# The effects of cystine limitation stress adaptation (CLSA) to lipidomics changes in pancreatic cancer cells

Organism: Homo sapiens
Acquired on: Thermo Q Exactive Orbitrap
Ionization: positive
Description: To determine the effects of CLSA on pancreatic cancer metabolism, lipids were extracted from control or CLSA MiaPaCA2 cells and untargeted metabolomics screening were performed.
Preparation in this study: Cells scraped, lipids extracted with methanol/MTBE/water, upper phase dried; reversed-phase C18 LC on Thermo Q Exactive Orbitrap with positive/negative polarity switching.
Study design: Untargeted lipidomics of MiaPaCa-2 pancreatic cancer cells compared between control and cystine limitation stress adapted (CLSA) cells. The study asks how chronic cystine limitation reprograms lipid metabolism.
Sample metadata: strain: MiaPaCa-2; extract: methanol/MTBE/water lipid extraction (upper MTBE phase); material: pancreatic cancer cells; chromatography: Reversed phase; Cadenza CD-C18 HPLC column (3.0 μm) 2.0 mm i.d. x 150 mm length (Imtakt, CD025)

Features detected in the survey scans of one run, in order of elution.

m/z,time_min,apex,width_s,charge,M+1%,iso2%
490.301,22.54,6.4e5,20,-,-,-
376.197,22.54,6.3e5,10,-,-,-
388.233,22.54,6.2e5,23,-,-,-
227.248,22.54,6.2e5,33,-,-,-
216.160,22.54,5.9e5,28,-,-,-
289.165,22.54,5.7e5,31,-,-,-
434.239,22.54,5.3e5,25,-,-,-
850.631,22.54,5.2e5,17,-,-,-
350.217,22.54,5.2e5,16,-,-,-
300.181,22.54,5.0e5,31,-,-,-
199.181,22.54,4.8e5,57,-,-,-
404.228,22.54,4.7e5,19,-,-,-
338.342,22.54,4.6e5,37,-,-,-
141.091,22.54,4.5e5,17,-,-,-
302.160,22.54,4.4e5,22,-,-,-
390.212,22.54,4.4e5,26,-,-,-
324.202,22.54,4.2e5,37,-,-,-
339.288,22.60,4.0e6,20,1,25,-
876.684,22.60,2.3e6,20,1,56,-
290.160,22.60,1.8e6,99,-,-,-
213.233,22.60,1.7e6,43,-,-,-
262.165,22.60,1.6e6,93,-,-,-
452.249,22.60,1.5e6,25,-,-,-
346.223,22.60,1.5e6,22,-,-,-
209.201,22.60,1.4e6,60,-,-,-
320.207,22.60,1.4e6,70,-,-,-
436.254,22.60,1.3e6,26,-,-,-
230.212,22.60,9.3e5,27,-,-,-
244.191,22.60,9.2e5,22,-,-,-
316.212,22.60,8.8e5,20,-,-,-
360.202,22.60,7.6e5,20,-,-,-
182.191,22.60,7.2e5,13,-,-,-
199.217,22.60,5.8e5,36,-,-,-
272.149,22.60,5.8e5,66,-,-,-
202.180,22.60,5.7e5,20,-,-,-
314.196,22.60,4.9e5,17,-,-,-
280.163,22.60,3.4e5,71,-,-,-
958.719,22.65,4.3e6,13,1,56,-
577.515,22.65,3.7e6,17,1,46,-
1212.035,22.65,3.0e6,13,1,89,-
806.606,22.65,2.8e6,17,1,39,-
633.486,22.65,1.4e6,20,-,-,-
653.583,22.65,1.3e6,20,-,-,-
595.530,22.65,8.9e5,13,-,-,-
280.176,22.65,7.3e5,30,-,-,-
226.228,22.65,4.1e5,50,-,-,-
745.594,22.65,3.8e5,23,-,-,-
818.591,22.71,4.8e6,17,1,45,15
596.562,22.71,3.5e6,13,1,45,-
664.587,22.71,3.3e6,20,1,52,-
749.625,22.71,1.7e6,13,-,-,-
825.689,22.71,1.6e6,23,-,-,-
813.685,22.71,1.4e6,17,1,62,-
748.679,22.71,1.3e6,23,-,-,-
1181.063,22.76,2.3e6,20,-,-,-
364.270,22.76,6.3e5,56,-,-,-
246.134,22.76,6.0e5,33,-,-,-
551.501,22.82,3.1e6,20,1,44,-
734.569,22.82,8.1e5,27,-,-,-
522.328,22.82,6.6e5,60,-,-,-
348.274,22.82,6.6e5,20,-,-,-
184.206,22.82,3.8e5,60,-,-,-
776.615,22.87,3.9e6,13,1,57,-
756.590,22.87,3.6e6,17,1,45,-
828.692,22.87,3.2e6,13,1,46,-
808.622,22.87,3.1e6,13,1,50,-
406.280,22.87,2.3e6,72,1,25,-
824.616,22.87,2.2e6,17,1,48,-
350.254,22.87,1.1e6,46,-,-,-
536.343,22.87,1.1e6,23,1,22,-
304.212,22.87,9.5e5,49,-,-,-
464.374,22.87,9.1e5,66,-,-,-
422.275,22.87,8.1e5,40,-,-,-
276.181,22.87,5.9e5,30,-,-,-
227.128,22.87,5.4e5,60,-,-,-
244.227,22.87,4.9e5,49,-,-,-
237.170,22.87,4.5e5,27,-,-,-
780.590,22.93,5.5e6,13,1,48,-
798.601,22.93,2.8e6,13,-,-,-
374.254,22.93,2.0e6,66,-,-,-
796.620,22.93,1.9e6,20,1,48,-
390.285,22.93,1.8e6,70,-,-,-
478.302,22.93,8.9e5,50,-,-,-
492.405,22.93,7.9e5,43,-,-,-
196.170,22.93,6.3e5,20,-,-,-
356.243,22.93,5.2e5,46,-,-,-
185.173,22.93,5.1e5,66,-,-,-
458.312,22.93,4.9e5,13,-,-,-
488.322,22.93,4.8e5,43,-,-,-
449.294,22.93,4.6e5,40,-,-,-
386.290,22.93,4.4e5,63,-,-,-
350.218,22.93,4.0e5,37,-,-,-
594.385,22.93,3.8e5,33,-,-,-
319.195,22.93,3.5e5,83,-,-,-
761.652,22.98,1.7e6,17,-,-,-
832.693,22.98,1.3e6,13,-,-,-
918.695,22.98,1.1e6,27,1,78,-
463.310,22.98,7.9e5,23,-,-,-
444.296,22.98,7.2e5,43,-,-,-
831.695,22.98,7.1e5,17,-,-,-
408.296,22.98,6.8e5,30,-,-,-
494.297,22.98,6.8e5,20,-,-,-
447.315,22.98,6.0e5,17,-,-,-
506.333,22.98,6.0e5,50,-,-,-
518.333,22.98,6.0e5,53,-,-,-
460.327,22.98,5.5e5,53,-,-,-
344.207,22.98,4.5e5,40,-,-,-
796.666,23.04,4.9e6,13,1,55,-
758.606,23.04,4.1e6,17,1,47,-
892.679,23.04,3.4e6,13,1,63,-
761.589,23.04,2.1e6,27,-,-,-
1192.840,23.04,2.0e6,13,1,77,-
622.578,23.04,1.8e6,17,-,-,-
752.557,23.04,8.0e5,13,-,-,-
436.291,23.04,7.4e5,40,-,-,-
450.307,23.04,6.3e5,63,-,-,-
377.237,23.04,4.0e5,33,-,-,-
550.359,23.04,3.9e5,66,-,-,-
414.285,23.04,3.7e5,43,-,-,-
255.159,23.04,3.6e5,69,-,-,-
773.654,23.09,4.0e6,13,-,-,-
770.604,23.09,3.1e6,17,1,39,-
248.149,23.09,1.1e6,77,-,-,-
806.676,23.09,9.9e5,10,-,-,-
149.023,23.09,9.2e5,37,-,-,-
400.269,23.09,7.8e5,66,-,-,-
646.577,23.09,7.4e5,10,-,-,-
302.233,23.09,7.3e5,50,-,-,-
492.281,23.09,4.7e5,77,-,-,-
272.186,23.09,4.4e5,63,-,-,-
171.157,23.09,4.2e5,33,-,-,-
192.175,23.09,4.2e5,30,-,-,-
1156.769,23.15,1.9e6,17,1,80,-
490.338,23.15,5.9e5,53,-,-,-
430.317,23.15,5.8e5,33,-,-,-
478.338,23.15,4.4e5,27,-,-,-
620.598,23.20,3.3e6,13,1,42,-
721.718,23.20,1.3e6,10,-,-,-
460.291,23.20,6.6e5,50,-,-,-
548.344,23.20,4.5e5,33,-,-,-
421.300,23.20,4.2e5,20,-,-,-
323.190,23.20,3.9e5,81,-,-,-
187.097,23.20,3.7e5,102,-,-,-
157.086,23.20,3.4e5,27,-,-,-
747.734,23.26,5.1e6,17,1,60,15
826.668,23.26,4.4e6,20,1,58,11
782.606,23.26,3.4e6,13,1,48,-
705.688,23.26,2.0e6,17,1,53,-
733.719,23.26,1.7e6,13,1,60,-
719.703,23.26,1.5e6,17,1,45,-
674.608,23.26,1.3e6,17,1,54,-
684.651,23.26,1.0e6,13,-,-,-
386.254,23.26,9.2e5,37,-,-,-
404.301,23.26,7.5e5,37,-,-,-
406.244,23.26,7.3e5,40,-,-,-
668.595,23.26,6.6e5,13,-,-,-
504.354,23.26,5.6e5,43,-,-,-
430.280,23.26,5.5e5,20,-,-,-
364.257,23.26,5.5e5,105,-,-,-
405.268,23.26,5.4e5,66,-,-,-
787.604,23.26,5.1e5,24,-,-,-
218.139,23.26,5.0e5,17,-,-,-
370.259,23.26,4.8e5,23,-,-,-
435.279,23.26,4.6e5,37,-,-,-
358.223,23.26,4.5e5,37,-,-,-
314.233,23.26,4.4e5,27,-,-,-
478.390,23.26,4.4e5,50,-,-,-
504.317,23.26,4.2e5,37,-,-,-
494.333,23.26,3.9e5,40,-,-,-
300.181,23.26,3.6e5,20,-,-,-
272.222,23.26,3.5e5,27,-,-,-
393.232,23.26,3.5e5,42,-,-,-
377.273,23.26,3.4e5,13,-,-,-
167.107,23.26,3.4e5,30,-,-,-
664.588,23.32,3.3e6,13,1,37,-
418.280,23.32,3.2e6,72,-,-,-
704.559,23.32,3.0e6,13,-,-,-
600.557,23.32,2.3e6,17,1,35,-
446.311,23.32,1.6e6,72,-,-,-
390.249,23.32,1.5e6,66,-,-,-
348.238,23.32,1.5e6,55,-,-,-
388.269,23.32,1.4e6,72,1,29,-
754.572,23.32,1.4e6,13,1,46,-
476.322,23.32,1.3e6,23,-,-,-
833.711,23.32,1.3e6,17,1,67,-
492.317,23.32,1.3e6,66,1,30,-
346.259,23.32,1.2e6,70,-,-,-
864.684,23.32,1.2e6,13,1,51,-
850.669,23.32,7.6e5,17,-,-,-
584.562,23.32,7.1e5,13,-,-,-
474.307,23.32,6.8e5,17,-,-,-
476.286,23.32,6.5e5,69,-,-,-
690.603,23.32,6.3e5,13,-,-,-
450.358,23.32,5.9e5,23,-,-,-
691.608,23.32,5.0e5,17,-,-,-
449.294,23.32,4.9e5,20,-,-,-
342.228,23.32,4.8e5,63,-,-,-
534.328,23.32,4.0e5,56,-,-,-
342.264,23.32,3.9e5,30,-,-,-
576.375,23.32,3.9e5,17,-,-,-
532.348,23.32,3.6e5,59,-,-,-
652.588,23.37,2.3e6,17,1,47,-
344.243,23.37,1.1e6,69,-,-,-
318.228,23.37,9.2e5,66,-,-,-
464.322,23.37,8.5e5,72,-,-,-
274.201,23.37,6.5e5,40,-,-,-
464.286,23.37,5.2e5,30,-,-,-
380.264,23.37,5.2e5,27,-,-,-
786.636,23.37,4.9e5,26,-,-,-
466.265,23.37,4.9e5,13,-,-,-
394.244,23.37,4.3e5,23,-,-,-
502.338,23.37,4.1e5,27,-,-,-
181.122,23.37,3.3e5,37,-,-,-
550.323,23.37,3.2e5,40,-,-,-
690.641,23.43,3.9e6,10,-,-,-
868.679,23.43,3.8e6,26,1,57,24
994.716,23.43,3.6e6,13,-,-,-
850.632,23.43,3.4e6,20,1,69,-
1073.855,23.43,2.6e6,13,-,-,-
759.609,23.43,1.3e6,21,-,-,-
719.674,23.43,1.2e6,10,-,-,-
711.669,23.43,1.1e6,10,-,-,-
192.138,23.43,9.7e5,46,-,-,-
895.698,23.43,6.4e5,43,-,-,-
170.190,23.43,3.7e5,17,-,-,-
626.572,23.48,4.8e6,20,1,43,-
260.149,23.48,1.1e6,82,-,-,-
876.647,23.48,1.0e6,18,-,-,-
762.637,23.54,1.9e6,14,1,55,-
902.699,23.54,1.8e6,11,1,65,-
594.582,23.58,2.7e6,13,1,46,-
1108.773,23.58,1.6e6,9,-,-,-
203.420,23.58,1.5e6,13,-,-,-
825.679,23.58,1.2e6,9,-,-,-
852.684,23.61,2.4e6,16,1,45,-
620.598,23.61,1.9e6,13,-,-,-
894.693,23.61,1.4e6,59,-,-,-
1125.798,23.61,1.1e6,9,-,-,-
998.750,23.61,9.9e5,13,-,-,-
203.670,23.61,7.8e5,13,-,-,-
852.642,23.61,7.2e5,23,-,-,-
732.557,23.61,3.6e5,16,-,-,-
788.652,23.64,4.2e6,19,1,49,-
295.210,23.64,1.1e6,304,-,-,-
839.701,23.69,5.7e6,19,1,55,17
690.603,23.69,1.6e6,11,-,-,-
377.272,23.69,3.4e5,36,-,-,-
152.071,23.69,3.2e5,79,-,-,-
784.621,23.75,1.7e6,16,1,56,-
288.217,23.75,1.3e6,118,-,-,-
244.154,23.75,6.4e5,51,-,-,-
782.606,23.75,6.1e5,13,-,-,-
276.144,23.75,3.7e5,23,-,-,-
196.206,23.75,3.5e5,65,-,-,-
824.616,23.80,2.8e6,13,-,-,-
826.631,23.80,2.0e6,23,1,53,17
348.238,23.80,1.8e6,116,-,-,-
522.328,23.80,8.3e5,110,-,-,-
458.312,23.80,6.0e5,13,-,-,-
670.634,23.80,4.4e5,13,-,-,-
141.091,23.80,4.3e5,18,-,-,-
438.270,23.80,3.9e5,20,-,-,-
832.664,23.86,4.5e6,13,1,57,15
876.684,23.86,2.6e6,13,1,75,-
792.671,23.86,2.2e6,13,-,-,-
374.254,23.86,2.1e6,169,-,-,-
897.787,23.86,1.5e6,13,1,53,-
450.270,23.86,9.7e5,21,-,-,-
666.641,23.86,9.2e5,13,-,-,-
968.701,23.86,7.7e5,13,1,39,-
508.312,23.86,6.8e5,74,-,-,-
408.296,23.86,6.1e5,43,-,-,-
181.122,23.86,5.3e5,29,-,-,-
880.760,23.86,4.6e5,13,-,-,-
744.591,23.91,7.7e5,13,-,-,-
667.642,23.91,6.9e5,13,-,-,-
494.333,23.91,3.7e5,33,-,-,-
288.253,23.91,3.4e5,87,-,-,-
872.638,23.97,4.0e6,17,1,65,-
674.608,23.97,3.3e6,13,1,58,-
762.637,23.97,1.4e6,17,1,50,-
758.703,23.97,1.3e6,13,-,-,-
853.687,23.97,1.1e6,13,-,-,-
836.700,23.97,1.1e6,13,-,-,-
648.629,23.97,3.9e5,23,-,-,-
624.593,24.02,2.2e6,17,1,36,-
856.679,24.02,2.0e6,16,1,72,-
169.086,24.02,1.8e6,325,-,-,-
648.593,24.02,1.7e6,13,-,-,-
809.652,24.02,1.7e6,13,-,-,-
846.674,24.02,1.6e6,16,1,63,-
708.685,24.02,8.8e5,13,-,-,-
164.143,24.02,4.4e5,33,-,-,-
421.263,24.02,4.4e5,65,-,-,-
188.165,24.02,3.6e5,89,-,-,-
344.280,24.02,3.6e5,29,-,-,-
810.639,24.08,2.9e6,13,1,62,-
1265.846,24.08,2.4e6,13,-,-,-
735.734,24.08,2.3e6,13,1,50,-
784.622,24.08,2.2e6,13,-,-,-
904.716,24.08,2.0e6,16,-,-,-
974.750,24.08,9.8e5,10,-,-,-
563.539,24.08,7.6e5,13,-,-,-
707.703,24.08,7.4e5,13,-,-,-
660.629,24.08,6.9e5,13,-,-,-
319.195,24.08,4.4e5,79,-,-,-
390.213,24.08,4.2e5,55,-,-,-
654.640,24.13,4.8e6,13,1,41,-
581.551,24.13,4.6e6,16,1,49,-
680.703,24.13,4.4e6,13,1,55,-
668.655,24.13,4.3e6,13,1,51,-
652.672,24.13,3.8e6,13,1,35,-
666.687,24.13,2.3e6,13,-,-,-
432.296,24.13,1.8e6,172,-,-,-
746.605,24.13,1.5e6,20,-,-,-
603.533,24.13,1.5e6,20,1,41,-
350.254,24.13,1.4e6,116,-,-,-
1282.871,24.13,1.4e6,13,1,68,-
944.711,24.13,1.0e6,13,-,-,-
302.233,24.13,7.8e5,39,-,-,-
372.238,24.13,6.0e5,39,-,-,-
195.123,24.13,3.7e5,33,-,-,-
379.252,24.13,3.3e5,58,-,-,-
237.170,24.13,3.3e5,29,-,-,-
510.291,24.13,3.2e5,65,-,-,-
666.603,24.18,5.2e6,13,1,49,-
750.697,24.18,2.5e6,13,1,53,-
830.663,24.18,9.9e5,20,1,73,-
192.138,24.18,9.2e5,74,-,-,-
708.651,24.18,8.3e5,10,-,-,-
272.149,24.18,7.4e5,41,-,-,-
185.201,24.18,6.3e5,67,-,-,-
143.154,24.18,4.3e5,48,-,-,-
436.342,24.18,3.7e5,36,-,-,-
334.259,24.18,3.2e5,68,-,-,-
334.222,24.24,1.2e6,115,-,-,-
290.196,24.24,1.0e6,116,-,-,-
494.297,24.24,8.5e5,48,-,-,-
406.244,24.24,8.2e5,86,-,-,-
168.138,24.24,6.8e5,45,-,-,-
316.176,24.24,6.6e5,32,-,-,-
394.244,24.24,6.5e5,20,-,-,-
314.196,24.24,4.3e5,35,-,-,-
465.377,24.24,4.0e5,65,-,-,-
809.491,24.29,5.2e6,13,1,35,-
795.476,24.29,5.1e6,13,-,-,-
823.507,24.29,3.4e6,13,-,-,-
318.191,24.29,3.2e6,68,-,-,-
828.684,24.29,3.0e6,10,1,59,-
986.750,24.29,2.9e6,13,1,64,-
632.634,24.29,2.9e6,13,1,46,-
619.528,24.29,2.8e6,16,-,-,-
364.233,24.29,2.1e6,96,-,-,-
213.233,24.29,1.8e6,48,-,-,-
733.754,24.29,1.7e6,13,1,56,-
392.228,24.29,1.5e6,58,-,-,-
378.249,24.29,1.5e6,116,-,-,-
380.228,24.29,1.2e6,32,-,-,-
318.228,24.29,1.2e6,79,-,-,-
348.202,24.29,1.2e6,60,-,-,-
316.212,24.29,1.2e6,48,-,-,-
436.254,24.29,1.1e6,78,1,19,-
216.196,24.29,1.0e6,38,-,-,-
274.165,24.29,9.8e5,74,-,-,-
719.740,24.29,9.5e5,13,-,-,-
302.196,24.29,9.1e5,81,-,-,-
408.223,24.29,9.0e5,41,-,-,-
374.218,24.29,8.1e5,13,-,-,-
241.264,24.29,7.4e5,26,-,-,-
223.217,24.29,7.3e5,29,-,-,-
183.102,24.29,7.1e5,46,-,-,-
302.160,24.29,7.0e5,23,-,-,-
230.212,24.29,6.5e5,39,-,-,-
323.190,24.29,6.0e5,26,-,-,-
432.260,24.29,5.9e5,29,-,-,-
370.259,24.29,5.9e5,26,-,-,-
332.171,24.29,5.4e5,23,-,-,-
300.181,24.29,5.3e5,38,-,-,-
330.191,24.29,4.8e5,33,-,-,-
466.265,24.29,3.7e5,90,-,-,-
684.650,24.35,4.7e6,13,1,42,-
846.622,24.35,4.3e6,16,1,48,-
383.331,24.35,2.5e6,13,-,-,-
376.233,24.35,2.4e6,116,1,20,-
313.273,24.35,2.3e6,13,-,-,-
434.275,24.35,2.3e6,116,1,24,-
346.223,24.35,1.6e6,113,-,-,-
304.212,24.35,1.1e6,116,-,-,-
452.249,24.35,1.1e6,33,-,-,-
341.304,24.35,9.4e5,25,-,-,-
227.248,24.35,9.3e5,60,-,-,-
416.265,24.35,8.8e5,29,-,-,-
360.202,24.35,7.0e5,36,-,-,-
292.176,24.35,6.7e5,26,-,-,-
364.197,24.35,6.6e5,51,-,-,-
363.221,24.35,6.1e5,29,-,-,-
404.228,24.35,5.5e5,26,-,-,-
800.653,24.40,3.1e6,16,1,58,-
537.524,24.40,2.6e6,13,-,-,-
577.517,24.40,2.5e6,13,-,-,-
